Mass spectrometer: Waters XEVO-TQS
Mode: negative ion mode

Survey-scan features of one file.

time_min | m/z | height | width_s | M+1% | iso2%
2.52 | 199.357 | 9.5e6 | 11 | - | -
2.52 | 199.549 | 8.6e6 | 13 | - | -
2.52 | 125.604 | 8.5e6 | 53 | - | -
2.52 | 195.260 | 7.7e6 | 18 | - | -
2.52 | 151.213 | 6.8e6 | 55 | - | -
2.52 | 199.293 | 6.4e6 | 11 | - | -
2.52 | 200.125 | 6.0e6 | 11 | - | -
2.52 | 160.688 | 6.0e6 | 13 | - | -
2.52 | 199.229 | 4.8e6 | 16 | - | -
2.52 | 197.180 | 4.7e6 | 13 | - | -
2.52 | 478.403 | 4.6e6 | 53 | - | -
2.52 | 201.214 | 4.0e6 | 58 | - | -
2.52 | 255.950 | 3.9e6 | 26 | - | -
2.52 | 201.278 | 3.8e6 | 26 | - | -
2.52 | 257.551 | 3.2e6 | 18 | - | -
2.52 | 221.508 | 3.0e6 | 40 | - | -
2.52 | 257.615 | 3.0e6 | 16 | - | -
2.52 | 201.790 | 3.0e6 | 16 | - | -
2.52 | 284.566 | 2.9e6 | 74 | - | -
2.52 | 201.918 | 2.7e6 | 16 | - | -
2.52 | 451.518 | 2.7e6 | 37 | - | -
2.52 | 257.999 | 2.3e6 | 24 | - | -
2.57 | 178.742 | 9.7e6 | 90 | - | -
2.57 | 255.630 | 8.1e6 | 21 | - | -
2.57 | 151.021 | 6.6e6 | 53 | - | -
2.57 | 150.957 | 6.3e6 | 79 | - | -
2.57 | 255.886 | 5.3e6 | 37 | - | -
2.57 | 256.014 | 5.1e6 | 45 | - | -
2.57 | 478.147 | 4.9e6 | 82 | - | -
2.57 | 255.822 | 4.7e6 | 26 | - | -
2.57 | 256.078 | 4.5e6 | 18 | - | -
2.57 | 256.206 | 4.4e6 | 34 | - | -
2.57 | 201.342 | 3.1e6 | 58 | - | -
2.57 | 221.572 | 3.1e6 | 37 | - | -
2.57 | 326.113 | 2.3e6 | 40 | - | -
2.61 | 179.318 | 8.8e6 | 100 | - | -
2.61 | 178.614 | 7.4e6 | 129 | - | -
2.61 | 150.829 | 6.8e6 | 37 | - | -
2.61 | 223.941 | 5.8e6 | 21 | - | -
2.61 | 123.363 | 5.4e6 | 53 | - | -
2.61 | 150.573 | 5.1e6 | 50 | - | -
2.61 | 255.758 | 4.3e6 | 42 | - | -
2.61 | 477.763 | 4.0e6 | 18 | - | -
2.61 | 225.861 | 3.0e6 | 29 | - | -
2.61 | 123.299 | 2.7e6 | 47 | - | -
2.61 | 325.793 | 2.0e6 | 21 | - | -
2.65 | 255.566 | 9.7e6 | 32 | - | -
2.65 | 179.254 | 8.4e6 | 53 | - | -
2.65 | 123.491 | 8.0e6 | 58 | - | -
2.65 | 151.085 | 6.5e6 | 119 | - | -
2.65 | 223.877 | 6.5e6 | 32 | - | -
2.65 | 223.813 | 6.2e6 | 32 | - | -
2.65 | 477.891 | 6.1e6 | 16 | - | -
2.65 | 151.277 | 5.6e6 | 50 | - | -
2.65 | 223.749 | 5.4e6 | 26 | - | -
2.65 | 224.005 | 5.1e6 | 29 | - | -
2.65 | 223.429 | 4.7e6 | 24 | - | -
2.65 | 223.365 | 4.3e6 | 42 | - | -
2.65 | 221.828 | 4.2e6 | 58 | - | -
2.65 | 221.700 | 4.2e6 | 40 | - | -
2.65 | 256.334 | 4.2e6 | 24 | - | -
2.65 | 179.447 | 3.7e6 | 129 | - | -
2.65 | 221.380 | 3.4e6 | 21 | - | -
2.65 | 451.198 | 3.4e6 | 50 | - | -
2.65 | 225.477 | 3.2e6 | 37 | - | -
2.65 | 225.797 | 3.1e6 | 47 | - | -
2.65 | 225.733 | 2.8e6 | 24 | - | -
2.65 | 253.326 | 2.7e6 | 84 | - | -
2.65 | 312.478 | 2.3e6 | 24 | - | -
2.65 | 179.895 | 1.9e6 | 21 | - | -
2.70 | 178.678 | 8.3e6 | 129 | - | -
2.70 | 215.106 | 6.8e6 | 45 | - | -
2.70 | 223.493 | 6.1e6 | 37 | - | -
2.70 | 150.637 | 6.0e6 | 50 | - | -
2.70 | 221.956 | 4.8e6 | 21 | - | -
2.70 | 225.669 | 4.7e6 | 24 | - | -
2.70 | 221.892 | 4.6e6 | 29 | - | -
2.70 | 221.764 | 4.2e6 | 34 | - | -
2.70 | 221.636 | 3.4e6 | 50 | - | -
2.70 | 225.541 | 3.3e6 | 34 | - | -
2.70 | 222.020 | 3.2e6 | 21 | - | -
2.70 | 221.316 | 2.8e6 | 47 | - | -
2.70 | 311.646 | 2.0e6 | 29 | - | -
2.70 | 337.124 | 1.5e6 | 13 | - | -
2.74 | 140.521 | 9.9e6 | 47 | - | -
2.74 | 125.540 | 8.2e6 | 55 | - | -
2.74 | 223.301 | 3.9e6 | 40 | - | -
2.74 | 151.341 | 3.7e6 | 76 | - | -
2.74 | 299.162 | 2.9e6 | 11 | - | -
2.74 | 365.227 | 1.9e6 | 24 | - | -
2.79 | 123.747 | 1.0e7 | 58 | - | -
2.79 | 125.732 | 9.7e6 | 55 | - | -
2.79 | 125.476 | 7.9e6 | 55 | - | -
2.79 | 150.893 | 6.2e6 | 108 | - | -
2.79 | 141.417 | 3.5e6 | 34 | - | -
2.79 | 223.237 | 3.3e6 | 47 | - | -
2.79 | 225.413 | 2.8e6 | 21 | - | -
2.79 | 179.511 | 2.0e6 | 32 | - | -
2.83 | 141.289 | 1.0e7 | 50 | - | -
2.83 | 140.457 | 6.3e6 | 55 | - | -
